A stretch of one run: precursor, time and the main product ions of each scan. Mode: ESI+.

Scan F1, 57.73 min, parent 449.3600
85.120 (351), 97.062 (30), 99.075 (317), 141.059 (809), 142.082 (724), 148.945 (71), 150.071 (49), 151.115 (37), 288.224 (56), 289.173 (539), 290.140 (918), 291.126 (999), 307.150 (74), 308.133 (270), 309.225 (213), 377.437 (85), 393.289 (39), 430.440 (104), 431.421 (708), 432.301 (42), 433.070 (35), 449.365 (65)

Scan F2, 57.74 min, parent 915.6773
327.226 (35), 369.286 (99), 387.385 (110), 417.283 (61), 433.183 (121), 469.343 (999), 473.358 (151), 529.492 (405), 568.698 (49), 583.176 (116), 631.760 (42), 639.427 (175), 653.312 (55), 658.795 (41), 709.508 (709), 792.643 (53), 853.035 (36), 857.733 (71), 859.578 (473), 871.840 (39), 879.930 (39), 897.696 (91)

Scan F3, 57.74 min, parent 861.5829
97.066 (77), 107.050 (66), 135.082 (98), 149.097 (20), 163.113 (180), 184.075 (104), 191.145 (71), 205.161 (190), 219.177 (999), 334.179 (82), 486.230 (26), 498.229 (21), 552.349 (149), 770.518 (70)

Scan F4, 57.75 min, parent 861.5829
219.163 (111), 468.181 (25), 524.280 (43), 552.398 (526), 574.295 (37), 580.448 (31), 619.666 (30), 620.371 (332), 648.500 (35), 676.339 (311), 686.446 (27), 704.301 (25), 732.576 (21), 770.560 (999), 788.547 (56), 798.433 (112), 826.714 (28), 843.891 (46), 844.748 (98)

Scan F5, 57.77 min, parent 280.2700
95.087 (181), 97.102 (95), 109.102 (187), 114.093 (93), 121.103 (85), 123.118 (117), 128.108 (90), 133.103 (73), 135.118 (92), 137.134 (85), 142.124 (74), 147.118 (72), 149.134 (108), 151.150 (80), 161.134 (87), 163.150 (81), 165.166 (98), 175.150 (70), 179.181 (72), 245.229 (619), 263.240 (819), 280.267 (999)

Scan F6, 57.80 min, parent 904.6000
283.226 (152), 425.488 (123), 452.378 (123), 487.356 (297), 488.493 (421), 519.543 (129), 603.864 (165), 605.588 (585), 607.631 (163), 609.811 (374), 631.767 (189), 640.500 (125), 711.043 (126), 799.037 (139), 840.832 (195), 844.897 (307), 848.639 (445), 868.735 (179), 869.999 (137), 872.661 (428), 886.702 (999), 887.779 (844)

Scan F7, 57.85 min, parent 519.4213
237.141 (44), 254.085 (168), 255.122 (135), 263.296 (33), 281.295 (108), 363.273 (53), 389.447 (33), 421.386 (38), 429.430 (47), 447.480 (358), 459.468 (59), 463.378 (141), 465.564 (106), 473.452 (55), 476.247 (31), 477.242 (110), 483.538 (80), 491.478 (35), 500.517 (90), 501.491 (999), 502.448 (198), 504.107 (45)

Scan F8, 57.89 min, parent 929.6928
259.293 (103), 369.232 (158), 469.393 (999), 483.396 (748), 543.404 (112), 549.635 (190), 561.371 (90), 621.316 (155), 636.464 (156), 655.858 (91), 735.497 (607), 784.722 (211), 785.684 (398), 803.936 (115), 827.546 (147), 871.839 (178), 893.605 (117), 894.788 (166), 897.590 (181), 901.980 (122), 911.698 (683), 912.685 (122)

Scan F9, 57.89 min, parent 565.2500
281.298 (227), 282.282 (999), 299.309 (409), 309.329 (240), 310.314 (998), 327.340 (381), 377.095 (30), 565.254 (138)

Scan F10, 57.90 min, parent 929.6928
369.151 (189), 469.408 (598), 483.476 (999), 547.455 (207), 556.369 (160), 583.190 (205), 621.518 (174), 647.551 (244), 690.217 (229), 707.495 (195), 735.522 (555), 738.565 (217), 783.713 (156), 784.604 (256), 785.543 (440), 799.802 (149), 827.450 (250), 885.307 (168), 893.690 (292), 894.623 (214), 897.593 (215), 911.749 (369)

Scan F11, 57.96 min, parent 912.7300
254.159 (200), 284.259 (162), 297.363 (694), 319.290 (187), 446.062 (200), 587.492 (174), 591.453 (160), 605.390 (389), 637.348 (243), 652.765 (386), 694.646 (229), 705.623 (217), 706.431 (318), 721.431 (593), 738.775 (251), 745.612 (194), 765.645 (199), 769.995 (161), 852.427 (520), 856.612 (251), 894.735 (999), 895.855 (206)

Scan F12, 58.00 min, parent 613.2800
95.087 (81), 97.102 (27), 109.102 (39), 123.118 (28), 135.081 (30), 239.240 (41), 311.297 (101), 312.300 (52), 340.008 (99), 444.181 (71), 445.186 (84), 499.243 (73), 500.248 (560), 501.251 (999), 556.313 (126), 557.314 (325), 579.514 (23)

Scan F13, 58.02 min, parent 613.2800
239.198 (211), 311.273 (53), 312.276 (24), 339.931 (133), 500.243 (79), 501.243 (99), 555.495 (135), 556.366 (939), 557.341 (999), 558.440 (20), 594.862 (46), 596.163 (626)

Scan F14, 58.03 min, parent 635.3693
161.124 (58), 187.104 (33), 225.047 (174), 243.084 (127), 253.101 (226), 281.106 (51), 299.239 (26), 309.149 (35), 337.217 (173), 365.248 (57), 429.241 (999), 430.170 (32), 579.375 (243), 617.609 (50)

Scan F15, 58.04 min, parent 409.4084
95.113 (90), 97.112 (84), 109.081 (108), 111.140 (57), 123.076 (80), 125.151 (38), 135.100 (31), 137.075 (63), 149.095 (30), 151.066 (37), 163.153 (30), 165.094 (40), 289.285 (33), 317.360 (30), 319.297 (35), 335.294 (65), 337.307 (80), 355.376 (368), 373.389 (320), 391.393 (646), 392.140 (37), 409.411 (999)

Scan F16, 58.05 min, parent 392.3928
128.082 (999), 130.131 (22), 280.157 (24), 347.362 (29), 357.381 (73), 373.396 (20), 374.371 (31), 375.378 (178)

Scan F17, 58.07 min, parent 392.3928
128.141 (999), 130.109 (21), 149.051 (22), 247.244 (22), 280.348 (29), 294.285 (24), 347.374 (26), 357.388 (83), 373.425 (22), 374.393 (28), 375.411 (219)

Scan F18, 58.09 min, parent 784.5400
184.019 (999), 184.965 (45), 219.222 (31), 260.243 (25), 346.327 (24), 401.120 (24), 437.388 (66), 489.065 (25), 509.817 (24), 565.459 (40), 566.492 (40), 581.527 (25), 599.546 (384), 643.692 (85), 711.533 (33), 725.582 (42), 726.869 (24), 728.576 (113), 749.551 (161), 766.524 (152), 767.601 (307), 769.627 (42)

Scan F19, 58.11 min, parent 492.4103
95.087 (123), 96.082 (58), 109.102 (70), 121.103 (71), 141.094 (57), 149.025 (230), 150.831 (50), 187.789 (55), 223.102 (49), 228.234 (999), 247.245 (68), 265.256 (152), 266.293 (49), 266.309 (51), 282.282 (370), 309.316 (45), 346.278 (56), 375.785 (53), 386.132 (60), 420.398 (73), 474.440 (120)

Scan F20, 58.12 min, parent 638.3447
225.070 (28), 337.027 (37), 393.091 (70), 394.094 (78), 430.202 (24), 431.206 (39), 525.185 (73), 526.189 (253), 581.248 (119), 582.252 (999)

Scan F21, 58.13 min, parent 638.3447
430.246 (30), 431.259 (54), 526.238 (38), 581.331 (179), 582.311 (999), 583.386 (42), 619.767 (25), 621.326 (468)

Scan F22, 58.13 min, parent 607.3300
223.041 (232), 241.046 (399), 242.049 (251), 272.198 (177), 279.100 (984), 280.097 (909), 281.089 (292), 297.127 (357), 298.136 (371), 335.168 (320), 336.173 (513), 337.174 (339), 343.083 (174), 344.174 (157), 354.285 (189), 400.157 (185), 438.148 (186), 493.243 (238), 494.235 (753), 495.227 (563), 550.300 (835), 551.303 (999)

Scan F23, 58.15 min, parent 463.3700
95.087 (639), 97.102 (696), 109.102 (709), 111.118 (353), 113.097 (121), 123.118 (326), 135.118 (150), 136.974 (260), 137.134 (367), 150.028 (136), 151.112 (114), 151.148 (131), 165.091 (117), 310.310 (149), 373.900 (159), 386.903 (113), 391.363 (405), 399.405 (159), 427.403 (169), 427.423 (161), 435.427 (495), 445.409 (999)

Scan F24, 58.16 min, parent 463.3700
85.119 (78), 99.124 (98), 141.114 (122), 142.153 (98), 155.117 (77), 156.126 (82), 289.140 (64), 290.210 (137), 291.186 (151), 295.208 (62), 304.252 (77), 305.200 (179), 308.198 (75), 309.194 (74), 323.294 (86), 351.157 (196), 407.410 (62), 409.389 (114), 427.466 (129), 435.489 (77), 445.443 (999), 446.223 (174)

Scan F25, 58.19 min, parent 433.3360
95.087 (97), 97.102 (36), 98.985 (193), 109.102 (107), 111.118 (33), 121.102 (51), 123.118 (59), 133.102 (49), 135.118 (49), 137.134 (41), 147.118 (111), 149.025 (999), 154.124 (26), 170.192 (152), 171.150 (39), 172.208 (57), 245.000 (159), 282.281 (71), 321.032 (77), 344.858 (28), 377.095 (130), 415.396 (87)

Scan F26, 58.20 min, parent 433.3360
85.092 (451), 99.064 (171), 127.076 (591), 141.089 (725), 149.029 (292), 275.052 (971), 279.153 (145), 289.101 (999), 293.077 (274), 306.326 (40), 307.262 (266), 321.228 (92), 323.021 (73), 333.239 (38), 348.376 (101), 349.379 (119), 377.102 (427), 387.309 (36), 397.432 (146), 398.419 (56), 415.397 (619), 416.368 (139)

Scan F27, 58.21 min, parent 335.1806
159.101 (28), 193.054 (28), 197.160 (24), 205.093 (41), 213.197 (112), 215.147 (78), 223.049 (160), 243.180 (419), 249.156 (45), 271.205 (410), 277.143 (106), 279.126 (999), 281.141 (80), 305.142 (27), 317.333 (103), 335.183 (46)

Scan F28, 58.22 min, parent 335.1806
193.053 (32), 197.145 (22), 205.087 (65), 213.238 (108), 215.151 (81), 223.022 (215), 243.171 (520), 271.212 (402), 277.135 (117), 279.139 (999), 280.039 (21), 281.132 (74), 305.159 (30), 317.271 (89)

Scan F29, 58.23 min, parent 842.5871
184.110 (120), 259.147 (97), 427.320 (89), 500.813 (110), 560.323 (84), 561.485 (98), 564.240 (104), 579.408 (110), 624.496 (109), 635.481 (98), 701.688 (145), 731.404 (102), 757.614 (99), 784.625 (115), 785.883 (141), 786.789 (378), 787.522 (999), 807.796 (728), 810.580 (137), 823.902 (289), 824.705 (651), 825.720 (482)

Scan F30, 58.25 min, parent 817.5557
219.153 (273), 364.228 (25), 470.252 (203), 526.317 (275), 554.464 (42), 576.289 (69), 582.396 (98), 632.320 (365), 688.379 (999), 744.381 (168), 772.516 (255), 789.525 (41), 799.947 (39), 800.577 (45)

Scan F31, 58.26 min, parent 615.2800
239.253 (204), 240.210 (33), 340.133 (50), 341.164 (37), 342.130 (136), 405.292 (154), 543.571 (66), 559.457 (39), 569.414 (39), 570.369 (544), 571.326 (22), 596.846 (57), 598.171 (999)

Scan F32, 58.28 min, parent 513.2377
325.078 (23), 345.048 (326), 401.111 (999), 457.174 (956)

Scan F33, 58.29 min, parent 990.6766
149.062 (25), 163.114 (23), 205.125 (52), 219.176 (376), 323.151 (73), 379.217 (34), 471.206 (999), 527.269 (531), 563.233 (234), 583.332 (609), 619.242 (28), 619.306 (70), 637.269 (47), 639.395 (167), 675.365 (76), 695.457 (169), 731.426 (79), 899.619 (23)

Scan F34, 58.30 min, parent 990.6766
471.254 (286), 527.316 (151), 563.290 (59), 583.402 (229), 619.330 (29), 635.555 (28), 637.196 (999), 637.877 (23), 639.396 (45), 675.405 (52), 692.579 (190), 693.356 (557), 693.957 (25), 694.569 (22), 695.571 (56), 731.453 (60), 748.167 (40), 749.302 (356), 805.290 (72)

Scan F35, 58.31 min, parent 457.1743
345.048 (344), 401.111 (985), 457.174 (999)

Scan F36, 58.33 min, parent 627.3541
91.055 (403), 93.071 (390), 95.087 (922), 97.102 (445), 105.071 (329), 107.087 (411), 109.102 (597), 111.118 (232), 117.072 (261), 119.087 (333), 121.102 (448), 123.118 (366), 131.087 (235), 133.102 (255), 135.118 (230), 147.117 (176), 163.150 (242), 165.165 (162), 203.182 (361), 341.309 (999), 450.982 (579), 610.556 (247)

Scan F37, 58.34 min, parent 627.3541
203.233 (33), 241.227 (28), 269.173 (48), 339.331 (85), 340.358 (76), 341.314 (999), 342.330 (259), 343.398 (84), 345.254 (40), 418.189 (57), 419.228 (103), 420.220 (136), 421.267 (60), 465.567 (33), 473.526 (37), 515.291 (37), 563.635 (30), 571.457 (139), 592.665 (38), 608.642 (43), 609.594 (188), 610.580 (311)

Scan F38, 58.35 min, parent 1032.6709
381.345 (177), 435.518 (150), 600.654 (192), 637.427 (174), 685.262 (161), 736.766 (261), 804.667 (202), 814.499 (344), 858.891 (151), 862.781 (148), 875.764 (198), 878.018 (175), 892.893 (236), 958.802 (227), 960.710 (155), 972.832 (180), 976.601 (214), 977.887 (331), 996.268 (141), 1003.433 (165), 1014.717 (999), 1015.909 (528)

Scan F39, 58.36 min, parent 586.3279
101.075 (178), 150.174 (174), 156.141 (199), 183.055 (184), 251.839 (169), 270.875 (179), 293.313 (172), 302.248 (433), 303.253 (313), 310.314 (487), 319.275 (295), 324.290 (245), 328.908 (233), 345.039 (219), 359.049 (216), 420.502 (203), 469.746 (236), 474.321 (999), 530.385 (555), 531.870 (204), 543.545 (175), 573.683 (203)

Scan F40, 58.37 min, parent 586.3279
281.309 (106), 301.270 (393), 302.322 (276), 305.360 (129), 311.281 (82), 322.331 (88), 324.329 (102), 327.344 (139), 437.501 (80), 474.427 (128), 487.989 (129), 513.467 (82), 514.476 (146), 523.631 (158), 529.685 (128), 530.457 (999), 541.624 (83), 550.521 (147), 551.467 (99), 567.956 (319), 568.749 (905), 569.591 (744)

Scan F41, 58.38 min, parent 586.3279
279.162 (62), 301.260 (292), 302.367 (211), 304.226 (141), 309.347 (349), 319.150 (109), 320.385 (74), 322.209 (67), 327.249 (106), 460.502 (64), 474.392 (96), 488.334 (116), 513.480 (59), 514.478 (160), 523.544 (87), 530.393 (998), 541.604 (97), 550.587 (86), 551.573 (125), 567.592 (145), 568.535 (999), 569.461 (655)

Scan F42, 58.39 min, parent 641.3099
195.008 (111), 227.262 (54), 267.197 (646), 283.293 (85), 311.224 (60), 339.925 (266), 423.457 (47), 451.506 (74), 465.546 (47), 479.577 (79), 480.525 (58), 493.531 (56), 508.542 (90), 535.596 (51), 536.461 (123), 563.759 (99), 564.634 (137), 584.320 (86), 585.293 (97), 622.663 (216), 623.673 (808), 624.388 (999)

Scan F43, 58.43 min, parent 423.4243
95.087 (880), 97.102 (588), 103.076 (145), 107.087 (79), 109.102 (651), 111.082 (69), 111.118 (318), 121.102 (151), 123.118 (358), 125.097 (119), 125.134 (112), 135.118 (172), 137.134 (185), 139.113 (129), 149.134 (163), 151.150 (65), 153.129 (118), 163.150 (117), 167.145 (77), 177.166 (101), 369.376 (999), 423.424 (926)

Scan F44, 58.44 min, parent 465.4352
95.087 (918), 97.102 (962), 109.102 (893), 111.118 (658), 121.103 (295), 123.118 (566), 125.134 (256), 135.118 (266), 137.134 (331), 149.134 (147), 151.150 (178), 175.150 (150), 267.271 (597), 347.371 (193), 357.355 (494), 365.382 (999), 375.366 (680), 393.377 (976), 411.388 (246), 429.414 (273), 447.425 (802), 465.432 (577)

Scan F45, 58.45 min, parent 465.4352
111.076 (27), 125.100 (21), 267.238 (25), 297.243 (23), 357.383 (103), 375.366 (398), 391.376 (36), 393.344 (999), 394.014 (35), 411.362 (91), 429.409 (37), 447.416 (481)

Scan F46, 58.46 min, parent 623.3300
117.011 (999), 147.022 (136), 147.118 (44), 159.022 (88), 165.033 (179), 210.994 (36), 211.054 (75), 215.085 (157), 229.005 (78), 267.117 (35), 305.037 (45), 323.180 (143), 331.089 (147), 353.191 (294), 361.100 (492), 371.202 (106), 387.153 (223), 417.163 (901), 433.159 (51), 434.162 (76), 511.198 (41), 623.326 (288)

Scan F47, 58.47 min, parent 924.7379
249.862 (158), 277.832 (149), 351.405 (151), 367.425 (150), 457.873 (125), 488.242 (708), 560.258 (148), 574.192 (145), 706.414 (999), 735.926 (120), 735.993 (133), 756.751 (139), 836.237 (124), 852.259 (123)

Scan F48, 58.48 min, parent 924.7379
384.354 (37), 488.330 (270), 489.030 (30), 691.291 (20), 706.475 (999), 707.464 (131), 809.430 (26), 822.774 (25), 864.553 (22), 868.627 (23), 906.621 (52)

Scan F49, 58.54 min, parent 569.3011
401.111 (160), 457.174 (999), 513.237 (193)

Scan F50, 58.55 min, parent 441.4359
95.087 (487), 109.102 (537), 121.102 (401), 123.118 (365), 135.118 (480), 137.134 (421), 147.118 (216), 149.134 (705), 151.150 (203), 161.134 (217), 163.150 (999), 167.108 (345), 175.150 (302), 177.166 (371), 189.166 (346), 191.181 (457), 203.181 (269), 205.197 (289), 217.197 (430), 219.213 (279), 231.213 (501), 367.340 (355)

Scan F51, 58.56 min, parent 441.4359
149.077 (75), 163.093 (147), 177.107 (74), 189.126 (52), 191.133 (72), 203.111 (85), 205.100 (90), 217.141 (138), 219.154 (88), 221.133 (79), 231.161 (153), 249.116 (54), 273.302 (119), 317.228 (72), 345.197 (84), 367.290 (156), 369.344 (203), 371.350 (65), 385.254 (128), 395.436 (58), 423.416 (999), 424.391 (120)

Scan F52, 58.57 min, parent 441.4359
149.180 (89), 163.133 (142), 177.159 (88), 191.144 (58), 203.164 (58), 205.173 (76), 217.252 (148), 219.199 (91), 221.148 (77), 231.197 (116), 235.233 (65), 273.315 (87), 287.353 (64), 317.290 (78), 331.343 (53), 345.417 (73), 367.387 (144), 369.329 (159), 371.364 (67), 385.265 (150), 423.439 (999), 424.441 (113)

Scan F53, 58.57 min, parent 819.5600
116.903 (29), 120.846 (25), 163.112 (51), 172.134 (25), 184.075 (999), 185.079 (129), 219.176 (288), 220.180 (147), 267.815 (25), 311.296 (32), 465.466 (30), 507.011 (28), 597.233 (32), 606.822 (30), 672.166 (29)

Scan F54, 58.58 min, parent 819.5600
184.059 (97), 219.201 (198), 220.074 (122), 470.272 (96), 471.304 (178), 472.334 (144), 526.368 (68), 527.299 (229), 528.388 (169), 583.541 (94), 584.340 (110), 633.375 (173), 634.357 (302), 678.601 (141), 689.458 (487), 690.405 (999), 745.307 (69), 746.423 (243), 763.456 (70), 774.508 (367), 801.693 (193), 802.628 (143)

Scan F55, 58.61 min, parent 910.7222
283.208 (776), 291.176 (451), 323.350 (227), 451.027 (357), 474.362 (343), 492.075 (214), 540.451 (274), 546.389 (300), 650.704 (752), 670.631 (351), 676.634 (212), 726.381 (252), 738.519 (394), 796.544 (265), 804.531 (342), 826.974 (351), 854.631 (384), 864.715 (221), 875.068 (409), 876.108 (550), 892.806 (999), 894.169 (423)

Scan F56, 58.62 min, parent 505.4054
193.066 (40), 253.225 (79), 267.315 (29), 271.337 (43), 277.309 (34), 279.316 (28), 281.288 (37), 305.341 (38), 423.393 (25), 431.291 (27), 433.385 (236), 434.468 (38), 448.722 (33), 449.537 (71), 450.290 (38), 451.314 (37), 460.403 (33), 463.516 (25), 473.468 (34), 477.402 (33), 487.495 (999), 488.465 (668)

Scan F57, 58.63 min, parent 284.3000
88.114 (56), 95.065 (33), 102.092 (30), 129.061 (21), 143.132 (27), 150.158 (42), 151.167 (24), 158.060 (49), 178.202 (29), 185.056 (35), 186.201 (38), 192.236 (28), 213.169 (35), 227.229 (52), 247.245 (41), 248.230 (231), 249.251 (508), 250.141 (25), 266.247 (392), 267.259 (999)

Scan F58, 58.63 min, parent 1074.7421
331.366 (497), 498.407 (622), 611.604 (436), 634.563 (521), 643.768 (627), 703.695 (454), 705.753 (382), 726.560 (324), 766.582 (718), 773.685 (544), 813.505 (377), 814.465 (358), 815.931 (576), 857.642 (640), 913.080 (407), 916.147 (644), 1000.730 (569), 1018.478 (983), 1019.367 (999), 1040.020 (396), 1056.813 (598), 1057.976 (832)

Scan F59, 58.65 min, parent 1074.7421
313.275 (144), 341.379 (144), 366.327 (314), 448.108 (144), 463.555 (201), 498.395 (571), 595.310 (313), 637.773 (234), 771.419 (159), 803.905 (226), 805.488 (252), 924.679 (219), 931.808 (250), 938.786 (174), 988.279 (571), 1018.644 (157), 1025.066 (151), 1030.848 (142), 1031.649 (201), 1039.696 (182), 1056.193 (325), 1057.377 (999)

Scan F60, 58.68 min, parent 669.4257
255.170 (52), 263.304 (39), 277.291 (143), 295.181 (614), 296.055 (65), 312.311 (82), 321.242 (44), 340.008 (335), 540.336 (32), 550.788 (45), 555.359 (35), 571.581 (66), 611.500 (542), 612.578 (36), 614.252 (45), 623.355 (36), 624.496 (143), 633.615 (62), 634.521 (77), 650.639 (116), 651.812 (303), 652.492 (999)

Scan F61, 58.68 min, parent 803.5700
149.080 (73), 184.075 (585), 219.176 (999), 220.180 (782), 220.792 (56), 221.182 (191), 242.868 (61), 253.940 (58), 261.868 (70), 262.960 (64), 313.990 (64), 377.249 (65), 389.179 (67), 402.083 (69), 500.232 (84), 561.182 (60), 561.239 (55), 573.012 (78)

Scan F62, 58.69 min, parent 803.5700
184.117 (22), 203.167 (103), 204.125 (52), 219.126 (999), 220.125 (939), 221.133 (226), 504.744 (24), 561.299 (54), 562.278 (46), 618.425 (21), 729.285 (45), 730.400 (220), 784.542 (31), 785.841 (237), 786.548 (450)

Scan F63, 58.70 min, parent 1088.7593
459.855 (322), 477.703 (391), 478.465 (542), 498.449 (278), 591.561 (338), 633.565 (236), 634.428 (250), 690.200 (206), 721.699 (287), 759.785 (199), 860.789 (327), 883.482 (349), 934.539 (201), 958.877 (287), 991.300 (294), 1005.990 (279), 1017.055 (217), 1028.693 (440), 1033.005 (301), 1053.744 (629), 1065.145 (215), 1070.979 (999)

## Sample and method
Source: Mus musculus
MS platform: LTQ Orbitrap Velos
Preparation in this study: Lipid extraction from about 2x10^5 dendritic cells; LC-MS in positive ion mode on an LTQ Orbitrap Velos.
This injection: material: dendritic cells; method: lipidomics, positive mode, LTQ Orbitrap Velos; time: 0 h; treatment: untreated
Data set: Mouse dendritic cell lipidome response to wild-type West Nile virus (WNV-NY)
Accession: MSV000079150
